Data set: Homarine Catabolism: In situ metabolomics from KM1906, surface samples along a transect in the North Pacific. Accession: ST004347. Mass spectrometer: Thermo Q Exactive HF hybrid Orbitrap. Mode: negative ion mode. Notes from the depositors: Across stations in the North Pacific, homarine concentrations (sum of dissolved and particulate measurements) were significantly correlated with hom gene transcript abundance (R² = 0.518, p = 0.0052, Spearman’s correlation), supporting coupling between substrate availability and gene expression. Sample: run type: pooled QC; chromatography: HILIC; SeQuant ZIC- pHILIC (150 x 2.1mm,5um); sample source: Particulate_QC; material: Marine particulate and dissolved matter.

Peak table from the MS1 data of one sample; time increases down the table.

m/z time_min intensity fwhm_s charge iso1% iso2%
219.175 11.50 7.4e4 48 - - -
268.902 11.50 6.7e4 22 - - -
199.007 11.50 6.5e4 14 - - -
125.899 11.50 3.8e4 17 - - -
173.957 11.51 3.2e5 91 - - -
150.937 11.51 1.5e5 16 - - -
96.008 11.51 6.1e4 10 - - -
195.906 11.51 5.2e4 9 - - -
142.962 11.51 5.0e4 17 - - -
287.912 11.53 8.6e4 29 - - -
192.951 11.53 8.6e4 11 - - -
364.889 11.53 7.8e4 12 - - -
80.964 11.55 3.9e5 47 - - -
288.909 11.55 2.5e5 29 - - -
120.056 11.55 2.3e5 16 - - -
188.056 11.55 1.6e5 12 - - -
284.268 11.55 1.2e5 57 - - -
234.921 11.55 6.6e4 14 - - -
235.953 11.56 1.2e5 35 - - -
252.884 11.56 8.0e4 13 - - -
152.947 11.56 5.9e4 6 - - -
211.912 11.58 2.8e5 9 - - -
256.237 11.58 1.4e5 52 - - -
165.040 11.58 4.6e4 11 - - -
61.017 11.59 3.0e5 13 - - -
88.039 11.59 1.1e5 14 - - -
292.892 11.59 8.9e4 35 - - -
310.902 11.59 8.5e4 61 - - -
212.929 11.59 5.7e4 16 - - -
212.235 11.61 2.3e5 5 - - -
74.024 11.61 1.9e5 15 - - -
208.083 11.61 1.2e5 13 - - -
233.924 11.61 8.6e4 22 - - -
95.028 11.61 6.3e4 19 - - -
391.021 11.61 6.2e4 26 - - -
174.954 11.62 2.1e5 78 - - -
157.011 11.62 7.1e4 41 - - -
227.023 11.62 6.6e4 5 - - -
433.109 11.62 6.2e4 11 - - -
93.017 11.62 5.1e4 6 - - -
155.946 11.64 1.6e5 13 - - -
235.121 11.64 6.8e4 9 - - -
91.021 11.65 2.6e5 87 - - -
135.035 11.65 5.7e4 15 - - -
391.123 11.67 2.7e5 12 - - -
375.119 11.67 2.6e5 14 - - -
377.086 11.67 2.6e5 16 - - -
61.001 11.67 2.1e5 16 - - -
65.013 11.67 2.0e5 6 - - -
131.035 11.67 2.0e5 18 - - -
150.067 11.67 1.8e5 10 - - -
130.040 11.67 1.7e5 10 - - -
122.035 11.67 1.4e5 5 - - -
355.154 11.67 1.3e5 10 - - -
110.035 11.67 1.2e5 13 - - -
249.970 11.67 1.2e5 43 - - -
352.045 11.67 1.2e5 35 - - -
186.078 11.67 1.2e5 7 - - -
189.078 11.67 1.1e5 7 - - -
211.931 11.67 8.8e4 30 - - -
375.131 11.67 7.6e4 13 - - -
99.019 11.67 7.0e4 7 - - -
129.018 11.67 5.9e4 9 - - -
143.107 11.68 2.6e5 125 - - -
388.123 11.68 1.2e5 14 - - -
363.079 11.68 8.3e4 18 - - -
141.000 11.70 2.3e5 16 - - -
80.916 11.70 2.3e5 97 - - -
174.961 11.70 5.3e4 9 - - -
68.013 11.71 2.5e5 6 - - -
65.997 11.71 2.5e5 5 - - -
82.029 11.71 2.5e5 7 - - -
148.051 11.71 2.0e5 9 - - -
93.008 11.71 1.2e5 6 - - -
114.019 11.71 7.3e4 7 - - -
141.966 11.71 5.9e4 5 - - -
113.023 11.71 4.9e4 10 - - -
102.988 11.71 4.8e4 6 - - -
210.938 11.73 5.3e4 6 - - -
78.918 11.74 1.9e5 48 - - -
227.026 11.74 1.1e5 43 - - -
148.112 11.74 9.0e4 52 - - -
500.203 11.76 6.3e4 10 - - -
166.029 11.77 1.1e5 11 - - -
152.035 11.77 6.0e4 9 - - -
168.027 11.79 2.8e5 14 - - -
226.018 11.79 1.2e5 14 - - -
257.939 11.79 9.5e4 11 - - -
254.882 11.79 6.8e4 21 - - -
107.049 11.79 6.6e4 14 - - -
202.003 11.80 1.8e5 15 - - -
78.966 11.80 1.7e5 112 - - -
272.055 11.80 1.4e5 14 - - -
217.083 11.82 9.3e4 16 - - -
315.069 11.82 8.8e4 7 - - -
198.078 11.82 7.9e4 14 - - -
61.036 11.82 6.5e4 21 - - -
244.017 11.83 1.8e5 15 - - -
188.023 11.83 1.6e5 14 - - -
339.036 11.83 9.6e4 15 - - -
151.039 11.83 6.2e4 13 - - -
234.921 11.83 4.9e4 15 - - -
105.045 11.85 2.4e5 12 - - -
92.024 11.85 2.4e5 8 - - -
121.051 11.85 2.2e5 10 - - -
159.067 11.85 2.2e5 5 - - -
157.051 11.85 2.1e5 7 - - -
65.013 11.85 2.0e5 6 - - -
171.067 11.85 1.8e5 9 - - -
82.040 11.85 1.6e5 6 - - -
187.026 11.85 1.3e5 16 - - -
123.055 11.85 1.3e5 12 - - -
147.067 11.85 1.2e5 14 - - -
177.078 11.85 1.1e5 9 - - -
173.083 11.85 9.6e4 10 - - -
90.009 11.85 9.0e4 8 - - -
138.066 11.85 8.7e4 9 - - -
87.008 11.85 8.6e4 51 - - -
160.051 11.85 7.8e4 10 - - -
121.040 11.85 7.5e4 11 - - -
108.019 11.85 6.9e4 10 - - -
172.062 11.85 6.4e4 10 - - -
293.177 11.85 4.6e4 10 - - -
196.000 11.85 4.1e4 13 - - -
339.024 11.86 2.2e5 15 - - -
61.001 11.86 2.1e5 12 - - -
143.071 11.86 9.4e4 12 - - -
135.970 11.86 7.3e4 66 - - -
131.082 11.88 1.4e5 9 - - -
216.135 11.88 1.0e5 9 - - -
355.002 11.88 7.5e4 5 - - -
259.994 11.88 6.3e4 8 - - -
137.940 11.88 5.1e4 8 - - -
130.040 11.89 1.7e5 8 - - -
118.040 11.89 1.6e5 10 - - -
337.907 11.89 7.1e4 35 - - -
93.017 11.89 5.3e4 16 - - -
119.024 11.89 5.2e4 10 - - -
162.067 11.91 9.6e4 10 - - -
244.142 11.91 9.5e4 10 - - -
189.078 11.91 8.5e4 11 - - -
187.097 11.91 5.9e4 17 - - -
154.968 11.91 4.8e4 6 - - -
194.906 11.92 3.3e5 141 - - -
96.984 11.95 1.8e5 110 - - -
81.045 11.95 1.1e5 30 - - -
111.055 11.95 6.9e4 9 - - -
111.019 11.95 6.7e4 8 - - -
160.061 11.97 1.3e5 13 - - -
88.003 11.97 4.2e4 7 - - -
94.963 11.98 9.6e4 88 - - -
214.081 12.00 3.5e5 9 - - -
325.185 12.00 8.9e4 32 - - -
116.928 12.01 2.0e5 15 - - -
311.169 12.03 7.5e4 49 - - -
208.950 12.05 7.7e4 7 - - -
129.091 12.06 1.3e5 70 - - -
138.066 12.06 9.7e4 4 - - -
150.950 12.06 8.6e4 30 - - -
157.011 12.06 6.4e4 15 - - -
145.051 12.08 3.2e5 6 - - -
134.035 12.08 2.2e5 5 - - -
131.035 12.08 1.9e5 10 - - -
148.051 12.08 1.9e5 6 - - -
65.013 12.08 1.9e5 4 - - -
163.062 12.08 1.8e5 8 - - -
122.035 12.08 1.2e5 6 - - -
283.630 12.08 6.1e4 15 - - -
136.979 12.08 4.7e4 5 - - -
185.082 12.08 4.1e4 6 - - -
192.951 12.09 8.4e4 34 - - -
187.097 12.09 6.5e4 16 - - -
149.046 12.09 5.5e4 7 - - -
157.000 12.09 5.2e4 10 - - -
214.934 12.09 4.5e4 10 - - -
142.962 12.09 4.4e4 16 - - -
141.000 12.12 2.1e5 67 - - -
212.132 12.12 9.1e4 25 - - -
207.953 12.12 6.1e4 22 - - -
63.961 12.12 5.4e4 5 - - -
123.973 12.12 3.2e4 10 - - -
140.965 12.14 3.2e5 164 - - -
429.125 12.14 1.0e5 8 - - -
80.011 12.14 8.7e4 75 - - -
102.988 12.14 6.7e4 30 - - -
191.056 12.14 6.0e4 10 - - -
174.974 12.14 5.9e4 10 - - -
93.017 12.14 4.3e4 5 - - -
172.010 12.15 1.2e5 25 - - -
116.949 12.18 1.2e5 112 - - -
151.039 12.18 5.2e4 13 - - -
254.882 12.18 3.6e4 5 - - -
212.235 12.21 2.4e5 7 - - -
136.957 12.21 1.5e5 70 - - -
94.931 12.21 8.3e4 27 - - -
235.122 12.21 7.6e4 24 - - -
173.977 12.21 6.2e4 15 - - -
174.962 12.21 5.6e4 11 - - -
143.071 12.21 5.2e4 6 - - -
212.241 12.23 1.5e5 7 - - -
134.046 12.23 7.8e4 24 - - -
115.003 12.23 7.1e4 40 - - -
503.163 12.24 1.6e5 31 1 31 -
193.072 12.26 1.8e5 13 - - -
244.059 12.26 7.8e4 30 - - -
195.906 12.26 4.5e4 14 - - -
180.958 12.29 5.8e4 7 - - -
148.051 12.30 2.9e5 4 - - -
131.036 12.30 2.9e5 3 - - -
120.056 12.30 2.7e5 5 - - -
130.040 12.30 2.7e5 5 - - -
136.051 12.30 2.6e5 5 - - -
157.051 12.30 2.4e5 4 - - -
134.035 12.30 2.4e5 5 - - -
118.040 12.30 2.3e5 5 - - -
105.045 12.30 2.3e5 5 - - -
92.049 12.30 1.9e5 99 - - -
122.035 12.30 1.9e5 5 - - -
175.062 12.30 1.9e5 5 - - -
150.066 12.30 1.7e5 4 - - -
186.078 12.30 1.6e5 5 - - -
107.024 12.30 1.5e5 6 - - -
124.051 12.30 1.4e5 4 - - -
102.055 12.30 6.8e4 22 - - -
95.028 12.30 6.7e4 28 - - -
211.912 12.32 3.2e5 15 - - -
65.013 12.32 3.0e5 4 - - -
92.024 12.32 2.8e5 5 - - -
68.013 12.32 2.7e5 8 - - -
163.062 12.32 2.2e5 5 - - -
138.067 12.32 1.8e5 5 - - -
65.997 12.32 1.7e5 5 - - -
108.019 12.32 1.4e5 5 - - -
177.078 12.32 1.3e5 8 - - -
97.040 12.32 1.0e5 7 - - -
88.039 12.32 9.8e4 27 - - -
103.003 12.32 6.9e4 6 - - -
111.019 12.32 5.5e4 11 - - -
146.024 12.32 5.5e4 9 - - -
61.017 12.33 3.2e5 11 - - -
85.028 12.33 9.1e4 33 - - -
157.011 12.33 6.4e4 7 - - -
174.962 12.36 4.4e4 11 - - -
306.050 12.38 1.7e5 18 - - -
182.058 12.38 8.4e4 34 - - -
190.919 12.41 6.9e4 10 - - -
154.968 12.41 3.7e4 5 - - -
61.001 12.42 2.2e5 61 - - -
61.115 12.42 1.6e5 21 - - -
145.051 12.44 3.0e5 4 - - -
64.000 12.44 1.1e5 164 - - -
102.027 12.44 8.1e4 9 - - -
214.933 12.44 5.8e4 7 - - -
77.053 12.45 3.2e5 15 - - -
258.039 12.45 7.7e4 8 - - -
341.109 12.47 2.7e5 14 - - -
391.123 12.47 8.2e4 8 - - -
141.966 12.47 4.9e4 22 - - -
122.047 12.48 2.0e5 14 - - -
665.215 12.48 1.6e5 30 - - -
355.154 12.48 8.5e4 12 - - -
128.034 12.48 6.1e4 7 - - -
168.836 12.48 4.7e4 8 - - -
375.119 12.50 3.0e5 12 - - -
389.127 12.50 2.2e5 11 - - -
219.175 12.50 5.1e4 25 - - -
173.977 12.50 4.6e4 5 - - -
129.018 12.50 4.3e4 16 - - -
147.029 12.51 2.1e5 24 - - -
90.009 12.51 1.2e5 43 - - -
135.960 12.51 1.1e5 46 - - -
606.075 12.51 9.3e4 15 - - -
293.176 12.51 5.2e4 13 - - -
118.040 12.54 2.5e5 21 - - -
96.008 12.54 8.7e4 16 - - -
157.997 12.54 8.3e4 23 - - -
185.083 12.54 8.2e4 7 - - -
165.078 12.54 7.4e4 16 - - -
119.024 12.54 7.2e4 31 - - -
136.051 12.56 2.4e5 7 - - -
101.023 12.56 2.2e5 20 - - -
162.067 12.56 1.3e5 20 - - -
78.958 12.56 1.1e5 45 - - -
375.131 12.56 9.6e4 14 - - -
152.046 12.56 7.3e4 6 - - -
145.013 12.57 3.7e5 15 - - -
167.997 12.57 1.4e5 14 - - -
212.937 12.57 6.4e4 9 - - -
150.950 12.57 5.3e4 15 - - -
170.009 12.57 4.1e4 7 - - -
171.006 12.59 3.7e5 32 - - -
323.029 12.59 1.3e5 20 - - -
227.030 12.59 1.2e5 14 - - -
275.125 12.59 1.1e5 12 - - -
112.998 12.59 5.6e4 5 - - -
283.630 12.59 5.1e4 17 - - -
61.001 12.60 1.3e5 6 - - -
142.962 12.60 6.2e4 5 - - -
111.055 12.62 1.1e5 11 - - -
257.940 12.62 5.2e4 8 - - -
94.004 12.62 4.3e4 6 - - -
65.013 12.63 3.7e5 4 - - -
92.024 12.63 3.3e5 5 - - -
121.051 12.63 3.2e5 5 - - -
120.056 12.63 3.1e5 14 - - -
105.045 12.63 3.0e5 9 - - -
131.035 12.63 2.9e5 7 - - -
163.062 12.63 2.8e5 5 - - -
171.067 12.63 2.7e5 14 - - -
133.051 12.63 2.4e5 4 - - -
134.035 12.63 2.3e5 13 - - -
82.040 12.63 2.3e5 5 - - -
122.035 12.63 2.3e5 5 - - -
65.997 12.63 2.2e5 5 - - -
157.051 12.63 2.1e5 12 - - -
81.045 12.63 2.1e5 9 - - -
123.055 12.63 2.0e5 13 - - -
159.067 12.63 2.0e5 5 - - -
107.024 12.63 2.0e5 9 - - -
66.009 12.63 1.8e5 8 - - -
186.078 12.63 1.6e5 16 - - -
110.035 12.63 1.5e5 9 - - -
147.067 12.63 1.5e5 10 - - -
189.078 12.63 1.4e5 7 - - -
175.062 12.63 1.4e5 19 - - -
108.019 12.63 1.4e5 6 - - -
121.040 12.63 1.3e5 8 - - -
173.083 12.63 1.3e5 20 - - -
125.035 12.63 1.1e5 15 - - -
190.073 12.63 9.8e4 15 - - -
160.051 12.63 9.3e4 25 - - -
99.019 12.63 8.8e4 9 - - -
184.062 12.63 7.8e4 4 - - -
196.062 12.63 7.4e4 7 - - -
69.008 12.63 6.8e4 5 - - -
437.115 12.63 4.7e4 7 - - -
191.093 12.63 4.6e4 11 - - -
68.013 12.65 4.0e5 5 - - -
82.029 12.65 3.6e5 5 - - -
148.051 12.65 3.1e5 10 - - -
130.040 12.65 2.8e5 13 - - -
150.067 12.65 2.5e5 5 - - -
86.024 12.65 1.9e5 5 - - -
124.051 12.65 1.8e5 13 - - -
144.056 12.65 1.6e5 6 - - -
149.046 12.65 1.6e5 15 - - -
93.008 12.65 1.5e5 17 - - -
177.078 12.65 1.4e5 13 - - -
146.072 12.65 1.3e5 21 - - -
111.019 12.65 1.2e5 11 - - -
98.024 12.65 1.2e5 23 - - -
198.078 12.65 1.2e5 15 - - -
134.072 12.65 1.1e5 15 - - -
137.035 12.65 1.1e5 11 - - -
187.062 12.65 1.1e5 14 - - -
202.073 12.65 1.1e5 18 - - -
173.046 12.65 1.0e5 31 - - -
97.040 12.65 1.0e5 5 - - -
200.094 12.65 8.8e4 13 - - -
212.017 12.65 8.8e4 18 - - -
146.035 12.65 8.7e4 10 - - -
201.078 12.65 8.5e4 14 - - -
225.089 12.65 8.1e4 13 - - -
216.089 12.65 8.0e4 15 - - -
74.024 12.65 8.0e4 6 - - -
161.083 12.65 7.6e4 9 - - -
164.046 12.65 7.2e4 15 - - -
183.067 12.65 7.0e4 14 - - -
210.079 12.65 6.9e4 14 - - -
119.061 12.65 6.4e4 30 - - -
193.072 12.65 5.6e4 13 - - -
228.089 12.65 5.4e4 8 - - -
203.093 12.65 5.3e4 7 - - -
95.028 12.66 6.0e4 8 - - -
152.035 12.68 5.8e4 8 - - -
257.948 12.68 4.2e4 7 - - -
421.076 12.69 1.6e5 12 - - -
227.058 12.69 8.4e4 156 - - -
173.977 12.69 5.9e4 8 - - -
273.157 12.71 1.1e5 14 - - -
221.060 12.71 6.0e4 6 - - -
150.030 12.74 7.9e4 9 - - -
69.008 12.74 7.5e4 11 - - -
166.062 12.74 5.1e4 9 - - -
138.066 12.76 1.2e5 13 - - -
192.951 12.76 8.4e4 73 - - -
174.974 12.76 8.4e4 83 - - -
128.034 12.76 6.2e4 20 - - -
136.979 12.76 5.7e4 4 - - -
123.978 12.77 4.2e4 5 - - -
181.014 12.79 8.4e4 23 - - -
94.004 12.79 5.8e4 8 - - -
185.003 12.79 5.7e4 9 - - -
132.029 12.79 4.0e4 9 - - -
129.055 12.82 8.3e4 47 - - -
93.034 12.83 3.6e5 53 - - -
80.916 12.83 3.4e5 29 - - -
157.011 12.83 9.2e4 31 - - -
102.988 12.83 9.0e4 53 - - -
827.268 12.83 9.0e4 26 - - -
